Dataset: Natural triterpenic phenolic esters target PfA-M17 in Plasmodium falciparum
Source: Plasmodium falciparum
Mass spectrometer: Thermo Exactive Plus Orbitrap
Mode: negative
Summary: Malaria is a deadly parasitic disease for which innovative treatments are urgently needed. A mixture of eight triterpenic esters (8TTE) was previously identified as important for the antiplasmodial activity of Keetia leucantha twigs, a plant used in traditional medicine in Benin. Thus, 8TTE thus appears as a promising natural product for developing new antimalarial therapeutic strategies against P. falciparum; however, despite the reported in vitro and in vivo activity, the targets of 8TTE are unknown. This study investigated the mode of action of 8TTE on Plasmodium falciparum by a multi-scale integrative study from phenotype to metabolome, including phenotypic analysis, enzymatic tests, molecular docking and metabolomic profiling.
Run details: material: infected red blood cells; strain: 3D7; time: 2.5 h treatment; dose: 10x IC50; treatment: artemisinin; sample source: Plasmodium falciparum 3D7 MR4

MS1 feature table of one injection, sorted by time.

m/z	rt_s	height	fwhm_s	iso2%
204.998	828	6.1e5	6	-
465.356	828	5.8e5	10	-
403.830	829	1.7e6	31	-
174.947	829	7.6e5	4	-
320.977	829	4.9e5	6	-
344.953	830	4.6e5	5	-
174.977	830	4.1e5	5	-
496.940	830	4.0e5	5	-
246.061	831	1.7e6	2	-
168.990	831	7.2e5	6	-
154.998	831	1.5e6	3	-
289.067	831	8.2e5	5	-
348.972	832	1.1e6	6	-
111.008	832	2.3e6	7	-
274.165	832	1.4e6	57	-
143.071	832	5.3e5	7	-
159.065	833	1.9e6	13	-
158.118	833	6.3e5	6	-
129.019	833	4.1e5	8	-
402.993	834	4.1e6	5	3
474.032	834	1.8e6	5	-
141.016	834	6.5e5	7	-
302.044	834	5.3e5	6	-
578.956	834	9.8e5	6	-
174.892	834	5.7e5	11	-
617.978	834	4.9e5	6	-
442.015	835	1.3e6	5	-
136.076	835	9.9e5	14	-
228.050	835	5.3e5	5	-
155.071	835	1.1e6	6	-
174.941	835	4.5e5	5	-
396.035	836	4.6e5	3	-
115.040	836	4.2e5	8	-
338.987	836	1.7e6	6	-
514.951	836	8.4e5	6	-
270.975	836	7.8e5	8	-
344.028	836	6.5e5	3	-
158.118	838	1.1e6	6	-
196.922	838	1.4e6	5	-
271.056	838	4.1e5	4	-
218.139	839	3.1e6	10	-
624.849	839	1.1e6	5	-
140.966	839	1.0e6	5	-
352.898	839	6.4e5	6	-
203.055	839	6.0e5	7	-
299.233	839	5.3e5	15	-
370.890	839	4.0e5	3	-
303.082	839	1.3e6	7	-
174.960	839	1.2e6	6	-
176.935	839	1.0e6	6	-
176.925	840	6.0e5	5	-
334.956	840	4.0e5	5	-
342.938	840	1.7e6	5	-
341.063	840	4.8e5	5	-
340.990	840	4.8e5	6	-
174.893	841	4.3e5	5	-
347.170	842	2.0e6	6	-
141.055	842	1.3e6	6	-
208.060	842	6.6e5	5	-
174.972	842	5.4e5	4	-
131.071	843	2.5e6	9	-
406.243	843	4.9e5	8	-
418.243	843	4.2e5	8	-
273.072	843	9.9e5	5	-
200.985	843	4.7e5	6	-
232.154	844	2.5e6	17	-
127.076	844	8.7e5	3	-
175.096	845	2.7e6	2	-
372.901	845	1.1e6	88	-
302.232	846	4.0e6	9	-
548.864	846	8.4e5	60	-
246.170	846	8.0e5	51	-
174.113	846	4.1e5	19	-
163.039	848	4.3e5	6	-
232.154	848	3.5e6	5	-
158.118	848	1.8e6	28	-
289.067	848	4.4e5	5	-
276.987	849	2.1e6	2	-
391.308	849	1.2e6	10	31
355.332	849	6.0e5	11	-
161.081	850	2.7e6	7	-
303.082	850	2.3e6	6	-
443.384	850	6.2e5	11	-
511.409	850	5.0e5	7	-
452.951	852	9.3e5	6	-
777.947	852	6.9e5	6	-
196.975	852	5.9e5	6	-
158.081	852	5.7e5	6	-
260.149	853	1.2e6	27	-
268.191	854	6.3e5	13	-
501.426	854	4.1e5	6	-
200.128	855	6.0e5	14	-
401.014	855	4.3e5	6	-
598.049	855	4.1e5	6	-
422.086	856	2.2e6	5	5
182.988	857	2.1e6	5	-
174.952	858	6.7e5	18	-
355.259	859	2.6e6	10	-
383.290	859	4.4e5	10	-
174.960	860	4.8e5	12	-
